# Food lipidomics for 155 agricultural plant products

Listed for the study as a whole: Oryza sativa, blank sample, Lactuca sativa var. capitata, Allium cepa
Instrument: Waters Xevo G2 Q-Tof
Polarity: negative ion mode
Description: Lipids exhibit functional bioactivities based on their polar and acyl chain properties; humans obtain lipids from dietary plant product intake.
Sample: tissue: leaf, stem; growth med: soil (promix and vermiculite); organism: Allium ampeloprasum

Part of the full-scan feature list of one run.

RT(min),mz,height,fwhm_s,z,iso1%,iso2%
6.96,263.889,2.0e2,2,-,-,-
6.97,201.801,4.0e2,2,-,-,-
6.97,1467.952,2.5e2,4,-,-,-
6.97,937.532,5.2e2,2,-,-,-
6.97,939.542,4.0e2,2,-,-,-
6.97,322.720,3.1e2,2,-,-,-
6.98,146.880,2.5e2,3,-,-,-
6.98,1543.934,2.3e2,2,-,-,-
6.98,1421.937,3.6e2,1,-,-,-
6.98,123.057,2.2e2,1,-,-,-
6.98,1469.957,2.2e2,2,-,-,-
6.98,139.007,2.2e2,2,-,-,-
6.99,226.898,2.2e2,2,-,-,-
6.99,182.835,2.1e2,3,-,-,-
6.99,124.051,4.1e2,1,-,-,-
6.99,802.567,2.5e2,3,-,-,-
6.99,1443.935,2.3e2,3,-,-,-
7.00,142.886,4.6e2,2,-,-,-
7.00,187.944,4.0e2,2,-,-,-
7.00,938.529,3.3e2,2,-,-,-
7.00,160.971,2.4e2,1,-,-,-
7.00,645.543,5.6e2,2,-,-,-
7.00,320.714,3.4e2,3,-,-,-
7.01,696.478,3.8e2,2,-,-,-
7.01,1421.958,3.1e2,1,1,57,-
7.01,136.048,2.3e2,1,-,-,-
7.01,1467.921,2.2e2,3,-,-,-
7.01,599.544,6.6e2,4,1,61,-
7.01,1449.985,6.2e2,2,1,53,-
7.02,1469.946,3.4e2,4,-,-,-
7.02,257.820,2.6e2,3,-,-,-
7.02,1543.914,2.3e2,3,-,-,-
7.02,101.935,3.0e2,2,-,-,-
7.02,102.931,2.0e2,3,-,-,-
7.03,195.812,7.8e2,4,-,-,-
7.03,793.626,4.7e2,2,-,-,-
7.03,671.599,2.7e2,1,-,-,-
7.03,148.053,2.3e2,1,-,-,-
7.04,699.505,2.0e2,2,-,-,-
7.04,793.615,7.1e2,3,-,-,-
7.04,671.462,7.0e2,2,-,-,-
7.04,199.804,4.9e2,4,-,-,-
7.04,693.446,3.8e2,3,-,-,-
7.04,320.717,3.0e2,1,-,-,-
7.04,221.847,2.3e2,3,-,-,-
7.04,1567.907,2.2e2,4,-,-,-
7.04,127.049,2.0e2,2,-,-,-
7.04,697.478,4.8e2,2,-,-,-
7.04,221.842,4.8e2,3,-,-,-
7.05,318.716,2.6e2,2,-,-,-
7.06,696.484,1.9e2,2,-,-,-
7.07,667.573,3.7e2,2,-,-,-
7.07,144.881,5.2e2,6,-,-,-
7.07,673.485,4.8e2,1,-,-,-
7.07,320.715,4.5e2,2,-,-,-
7.08,870.673,5.2e2,2,-,-,-
7.08,1037.790,3.5e2,3,-,-,-
7.08,1545.934,3.0e2,4,1,95,-
7.08,802.579,2.1e2,1,-,-,-
7.08,917.749,4.1e2,2,-,-,-
7.08,696.465,3.5e2,3,-,-,-
7.08,123.058,2.4e2,2,-,-,-
7.08,1443.950,1.9e2,3,-,-,-
7.09,1421.927,4.7e2,2,-,-,-
7.09,1545.963,3.7e2,3,-,-,-
7.10,137.007,3.2e2,3,-,-,-
7.10,793.622,2.2e2,2,-,-,-
7.10,219.847,4.2e2,4,-,-,-
7.10,182.835,3.3e2,2,-,-,-
7.10,680.560,2.7e2,3,-,-,-
7.10,231.933,2.1e2,3,-,-,-
7.10,693.458,5.0e2,3,-,-,-
7.10,160.840,2.7e2,2,-,-,-
7.10,320.720,2.2e2,1,-,-,-
7.10,194.081,2.0e2,3,-,-,-
7.11,641.562,2.8e2,2,-,-,-
7.11,171.950,2.2e2,3,-,-,-
7.11,1547.929,1.9e2,3,-,-,-
7.12,795.626,4.3e2,2,-,-,-
7.12,906.712,2.4e2,5,-,-,-
7.12,120.056,2.0e2,2,-,-,-
7.12,796.638,4.2e2,4,-,-,-
7.12,320.713,2.9e2,2,-,-,-
7.12,697.496,2.2e2,2,-,-,-
7.12,162.842,2.2e2,3,-,-,-
7.12,1470.961,4.3e2,6,-,-,-
7.12,137.031,2.0e2,2,-,-,-
7.13,1547.965,2.2e2,1,-,-,-
7.13,144.878,3.8e2,2,-,-,-
7.14,1444.953,3.7e2,3,-,-,-
7.14,1546.921,4.7e2,2,-,-,-
7.14,693.444,3.8e2,2,1,34,-
7.14,1064.828,3.2e2,2,-,-,-
7.15,134.035,2.6e2,2,-,-,-
7.15,696.464,5.3e2,2,-,-,-
7.15,144.880,4.3e2,3,-,-,-
7.15,697.483,3.0e2,3,-,-,-
7.15,318.716,2.2e2,2,-,-,-
7.15,127.050,4.3e2,1,-,-,-
7.15,231.929,2.9e2,2,-,-,-
7.16,320.720,2.4e2,2,-,-,-
7.16,871.623,6.2e2,4,-,-,-
7.16,673.475,2.4e2,2,-,-,-
7.17,1446.959,7.5e2,6,-,-,-
7.17,948.795,2.9e2,4,-,-,-
7.17,136.053,2.4e2,2,-,-,-
7.17,818.600,2.2e2,2,-,-,-
7.17,137.035,2.2e2,2,-,-,-
7.17,793.439,1.9e2,3,-,-,-
7.17,1547.934,2.5e2,2,-,-,-
7.17,324.720,1.9e2,2,-,-,-
7.18,1469.962,6.0e2,5,-,-,-
7.18,1545.921,3.5e2,2,-,-,-
7.18,221.843,2.2e2,3,-,-,-
7.18,144.876,2.2e2,2,-,-,-
7.18,939.533,2.0e2,3,-,-,-
7.19,951.508,2.9e2,2,-,-,-
7.19,115.918,4.2e2,2,-,-,-
7.19,120.051,3.8e2,1,-,-,-
7.19,1422.972,3.1e2,2,-,-,-
7.19,485.272,2.1e2,1,-,-,-
7.19,947.792,2.0e2,4,-,-,-
7.20,1470.966,3.3e2,2,1,52,-
7.20,101.934,2.6e2,4,-,-,-
7.20,819.587,2.1e2,2,-,-,-
7.20,187.941,2.0e2,2,-,-,-
7.20,123.053,5.0e2,2,-,-,-
7.20,320.713,3.5e2,3,-,-,-
7.21,224.896,2.8e2,1,-,-,-
7.21,669.454,6.7e2,2,-,-,-
7.21,872.621,2.1e2,2,-,-,-
7.22,124.051,2.7e2,4,-,-,-
7.22,180.838,6.0e2,3,-,-,-
7.22,148.052,2.5e2,2,-,-,-
7.22,1422.957,2.1e2,2,-,-,-
7.23,142.879,3.2e2,7,-,-,-
7.23,127.050,3.0e2,2,-,-,-
7.23,670.462,2.8e2,4,-,-,-
7.23,1443.928,1.9e2,2,-,-,-
7.23,938.536,5.3e2,4,-,-,-
7.23,672.461,4.8e2,2,-,-,-
7.23,110.043,3.2e2,3,-,-,-
7.23,1469.989,3.1e2,2,-,-,-
7.23,182.836,2.5e2,2,-,-,-
7.24,195.814,5.0e2,2,-,-,-
7.24,1546.944,3.0e2,2,-,-,-
7.24,231.931,2.9e2,3,-,-,-
7.24,106.043,2.3e2,2,-,-,-
7.25,197.806,7.4e2,2,-,-,-
7.25,696.475,5.6e2,1,-,-,-
7.25,1545.918,5.0e2,3,-,-,-
7.25,187.940,4.4e2,2,-,-,-
7.25,199.804,4.0e2,4,-,-,-
7.25,943.756,2.5e2,2,-,-,-
7.26,691.433,4.9e2,1,-,-,-
7.26,1469.908,2.4e2,3,-,-,-
7.26,1446.962,6.2e2,3,-,-,-
7.26,948.805,2.1e2,4,-,-,-
7.27,915.720,4.2e2,4,-,-,-
7.27,693.440,3.8e2,3,-,-,-
7.27,107.020,2.4e2,2,-,-,-
7.27,485.282,1.9e2,3,-,-,-
7.27,915.736,6.7e2,1,-,-,-
7.27,255.823,3.4e2,3,-,-,-
7.28,937.537,5.5e2,5,-,-,-
7.28,870.631,5.6e2,9,-,-,-
7.28,723.982,3.3e2,1,-,-,-
7.28,261.896,2.3e2,3,-,-,-
7.28,124.050,2.2e2,2,-,-,-
7.29,101.930,3.3e2,3,-,-,-
7.29,1445.950,5.0e2,5,-,-,-
7.29,1424.999,3.0e2,2,-,-,-
7.29,1545.967,3.8e2,2,-,-,-
7.30,942.748,3.8e2,2,-,-,-
7.30,670.450,4.7e2,2,-,-,-
7.30,320.715,3.6e2,2,-,-,-
7.30,221.843,2.8e2,5,-,-,-
7.30,691.446,2.0e2,3,-,-,-
7.31,1423.964,5.4e2,5,-,-,-
7.31,123.057,4.2e2,3,-,-,-
7.31,219.948,2.6e2,2,-,-,-
7.32,871.633,4.2e2,2,-,-,-
7.32,589.478,3.7e2,5,-,-,-
7.32,174.955,2.6e2,4,-,-,-
7.32,697.483,2.5e2,3,-,-,-
7.32,694.462,2.4e2,3,-,-,-
7.32,951.516,2.3e2,2,-,-,-
7.32,826.564,1.9e2,2,-,-,-
7.32,112.996,3.5e2,1,-,-,-
7.32,940.551,2.4e2,2,-,-,-
7.32,929.769,3.6e2,3,-,-,-
7.32,142.884,2.8e2,4,-,-,-
7.33,219.844,5.8e2,3,-,-,-
7.33,1470.978,2.2e2,2,-,-,-
7.34,137.032,2.3e2,3,-,-,-
7.34,124.052,2.2e2,2,-,-,-
7.34,1421.941,2.1e2,2,-,-,-
7.34,1450.984,5.9e2,6,-,-,-
7.34,159.975,3.6e2,2,-,-,-
7.34,802.565,3.1e2,2,-,-,-
7.34,101.932,2.6e2,5,-,-,-
7.35,1452.011,4.4e2,2,-,-,-
7.35,322.714,3.6e2,5,-,-,-
7.35,134.893,2.0e2,3,-,-,-
7.35,134.035,2.9e2,1,-,-,-
7.36,221.839,4.0e2,2,-,-,-
7.36,187.945,3.4e2,2,-,-,-
7.36,1421.978,2.6e2,2,-,-,-
7.36,142.881,2.6e2,2,-,-,-
7.37,219.848,5.3e2,3,-,-,-
7.37,106.037,5.1e2,3,-,-,-
7.38,930.747,3.8e2,2,-,-,-
7.38,320.721,3.0e2,3,-,-,-
7.38,1423.982,7.2e2,2,-,-,-
7.39,951.524,6.0e2,2,-,-,-
7.39,187.941,4.3e2,3,-,-,-
7.39,952.513,3.8e2,2,-,-,-
7.39,1469.954,2.5e2,3,-,-,-
7.40,929.748,5.7e2,2,-,-,-
7.40,696.481,4.1e2,2,-,-,-
7.40,124.047,3.4e2,2,-,-,-
7.40,1545.918,2.1e2,2,-,-,-
7.40,1445.971,4.4e2,3,-,-,-
7.40,670.458,2.6e2,2,-,-,-
7.40,162.838,2.0e2,2,-,-,-
7.41,948.770,3.2e2,2,-,-,-
7.41,159.975,3.1e2,2,-,-,-
7.41,920.726,2.2e2,1,-,-,-
7.41,697.485,4.6e2,1,-,-,-
7.41,939.523,2.6e2,2,-,-,-
7.41,1424.989,2.5e2,6,-,-,-
7.41,871.614,2.3e2,2,-,-,-
7.41,769.435,2.0e2,2,-,-,-
7.42,947.789,5.4e2,3,-,-,-
7.42,693.448,4.1e2,2,-,-,-
7.42,106.041,2.3e2,4,-,-,-
7.42,239.069,2.0e2,2,-,-,-
7.43,144.881,4.2e2,3,-,-,-
7.43,201.956,2.3e2,2,-,-,-
7.43,1425.953,2.0e2,2,-,-,-
7.43,195.810,7.6e2,7,-,-,-
7.43,843.603,2.9e2,2,-,-,-
7.44,136.049,6.3e2,1,-,-,-
7.44,199.804,5.1e2,7,-,-,-
7.44,993.795,2.8e2,2,-,-,-
7.44,1446.948,3.9e2,1,-,-,-
7.45,691.441,2.8e2,2,-,-,-
7.45,162.841,2.3e2,3,-,-,-
7.45,123.055,2.2e2,2,-,-,-
7.45,697.478,4.1e2,3,-,-,-
7.45,124.053,2.3e2,1,-,-,-
7.46,951.493,3.7e2,2,-,-,-
7.46,975.819,1.9e2,2,-,-,-
7.46,694.474,3.8e2,2,-,-,-
7.47,1469.948,7.1e2,1,-,-,-
7.47,696.478,2.6e2,3,-,-,-
7.47,139.006,2.7e2,2,-,-,-
7.48,670.456,3.0e2,2,-,-,-
7.48,1399.947,2.2e2,3,-,-,-
7.48,699.632,6.0e2,3,-,-,-
7.48,124.050,2.3e2,1,-,-,-
7.48,133.041,1.9e2,2,-,-,-
7.48,320.724,4.8e2,2,-,-,-
7.48,1446.971,4.0e2,4,-,-,-
7.49,976.808,2.9e2,2,-,-,-
7.49,159.976,3.7e2,3,-,-,-
7.49,201.956,2.4e2,2,-,-,-
7.49,1452.011,2.2e2,3,-,-,-
7.50,139.012,3.7e2,2,-,-,-
7.50,697.492,3.5e2,2,-,-,-
7.50,134.032,2.9e2,2,-,-,-
7.50,955.768,2.8e2,4,1,59,-
7.50,120.055,3.1e2,2,-,-,-
7.50,320.710,3.7e2,2,-,-,-
7.50,101.933,2.7e2,2,-,-,-
7.51,219.845,6.0e2,7,-,-,-
7.51,871.621,3.2e2,3,-,-,-
7.51,221.843,2.9e2,4,-,-,-
7.52,696.602,2.8e2,2,-,-,-
7.52,960.762,5.8e2,4,-,-,-
7.52,825.470,4.0e2,1,-,-,-
7.52,694.448,3.3e2,5,-,-,-
7.52,670.582,2.4e2,1,-,-,-
7.53,935.730,5.7e2,3,1,62,-
7.53,1446.954,5.0e2,2,-,-,-
7.53,957.785,2.8e2,1,-,-,-
7.53,226.896,2.4e2,3,-,-,-
7.53,187.939,6.5e2,2,-,-,-
7.53,1450.986,6.0e2,2,-,-,-
7.53,162.838,2.8e2,1,-,-,-
7.53,485.288,1.9e2,2,-,-,-
7.54,955.747,2.4e2,4,-,-,-
7.55,663.626,4.2e2,4,-,-,-
7.55,951.511,4.0e2,2,1,56,-
7.55,673.459,2.0e2,2,-,-,-
7.55,134.034,5.0e2,2,-,-,-
7.55,144.875,3.0e2,2,-,-,-
7.55,324.711,2.4e2,4,-,-,-
7.56,693.454,5.3e2,4,-,-,-
7.56,199.808,4.5e2,2,-,-,-
7.56,257.817,3.4e2,2,-,-,-
7.56,1425.972,3.4e2,2,-,-,-
7.56,142.886,2.8e2,2,-,-,-
7.57,969.763,3.4e2,3,-,-,-
7.57,939.542,4.8e2,4,-,-,-
7.57,1021.813,2.4e2,3,-,-,-
7.58,1446.957,2.7e2,2,-,-,-
7.58,826.552,2.2e2,4,-,-,-
7.58,952.529,1.9e2,1,-,-,-
7.58,974.811,4.6e2,2,-,-,-
7.58,696.464,3.2e2,4,-,-,-
7.58,145.050,2.9e2,3,-,-,-
7.58,127.051,2.2e2,4,-,-,-
7.58,1399.972,2.0e2,5,-,-,-
7.58,144.879,5.0e2,3,-,-,-
7.58,842.592,2.9e2,7,1,70,-
7.58,322.713,2.7e2,2,-,-,-
7.60,1400.983,2.8e2,1,-,-,-
7.60,870.620,6.7e2,5,-,-,-
7.60,1095.858,2.7e2,2,-,-,-
7.60,672.466,6.6e2,2,1,36,-
7.60,195.812,6.1e2,7,-,-,-
7.60,937.538,5.0e2,4,-,-,-
7.60,219.847,4.5e2,4,-,-,-
7.60,1424.965,4.2e2,2,-,-,-
7.60,691.433,3.1e2,3,-,-,-
7.60,187.940,2.1e2,3,-,-,-
7.61,723.475,4.8e2,4,-,-,-
7.61,320.715,4.3e2,2,-,-,-
7.61,120.056,3.6e2,2,-,-,-
7.61,1446.949,5.1e2,1,-,-,-
7.61,698.481,2.0e2,3,-,-,-
7.61,223.840,1.9e2,3,-,-,-
7.62,672.475,4.1e2,2,-,-,-
7.62,724.499,2.8e2,4,-,-,-
7.62,159.974,2.1e2,2,-,-,-
7.62,976.833,6.1e2,3,1,53,-
7.62,697.486,4.0e2,6,-,-,-
7.62,162.837,3.6e2,2,-,-,-
7.62,723.984,3.3e2,1,-,-,-
7.62,696.479,4.5e2,1,-,-,-
7.62,123.056,4.2e2,3,-,-,-
7.63,1449.964,5.7e2,5,-,-,-
7.63,1450.987,4.0e2,3,1,53,-
7.63,144.882,3.3e2,4,-,-,-
7.63,106.041,2.6e2,1,-,-,-
7.63,746.615,2.4e2,2,-,-,-
7.64,153.872,5.1e2,2,-,-,-
7.64,802.561,2.3e2,3,-,-,-
7.64,953.521,1.9e2,4,-,-,-
7.64,157.934,2.4e2,3,-,-,-
7.65,938.539,7.2e2,3,-,-,-
7.65,1445.941,3.7e2,7,-,-,-
7.65,691.427,2.9e2,3,-,-,-
7.65,953.542,2.0e2,2,-,-,-
7.66,322.724,4.7e2,2,-,-,-
7.66,693.450,4.1e2,2,-,-,-
7.66,320.711,3.3e2,2,-,-,-
7.66,144.878,4.3e2,2,-,-,-
7.66,746.599,3.6e2,1,-,-,-
7.67,694.454,2.1e2,2,-,-,-
7.67,137.031,2.4e2,2,-,-,-
7.67,150.068,2.1e2,2,-,-,-
7.68,101.937,3.3e2,2,-,-,-
7.69,324.965,1.9e2,2,-,-,-
7.69,870.644,5.8e2,2,-,-,-
7.69,673.484,3.5e2,1,-,-,-
7.69,127.050,3.0e2,1,-,-,-
7.70,123.055,4.1e2,2,-,-,-
7.70,959.745,3.3e2,3,-,-,-
7.70,187.942,2.7e2,2,-,-,-
7.70,137.010,2.5e2,2,-,-,-
7.70,672.463,7.4e2,2,-,-,-
7.70,697.481,5.5e2,1,-,-,-
7.70,1450.956,2.2e2,2,-,-,-
7.70,1445.962,2.2e2,3,-,-,-
7.71,974.792,3.6e2,2,-,-,-
7.71,124.053,3.2e2,4,-,-,-
7.72,134.034,4.6e2,2,-,-,-
7.72,944.754,4.2e2,2,-,-,-
7.72,1423.957,2.1e2,6,-,-,-
7.72,696.468,3.5e2,2,-,-,-
7.72,224.899,3.3e2,1,-,-,-
7.72,1399.978,2.2e2,2,-,-,-
7.73,671.461,7.6e2,3,-,-,-
7.73,146.876,2.1e2,3,-,-,-
7.73,1451.986,2.1e2,2,-,-,-
7.73,137.032,3.4e2,2,-,-,-
7.73,971.786,3.1e2,3,-,-,-
7.73,320.713,5.8e2,2,-,-,-
7.73,948.760,2.9e2,2,-,-,-
7.73,138.017,2.2e2,2,-,-,-
7.73,110.034,2.1e2,2,-,-,-
7.74,561.559,5.2e2,5,1,37,-
7.74,951.516,3.5e2,7,-,-,-
7.74,863.683,2.8e2,3,-,-,-
7.74,938.554,2.0e2,2,-,-,-
7.75,976.821,5.4e2,1,-,-,-
7.75,144.882,4.9e2,5,-,-,-
7.75,960.761,5.9e2,1,-,-,-
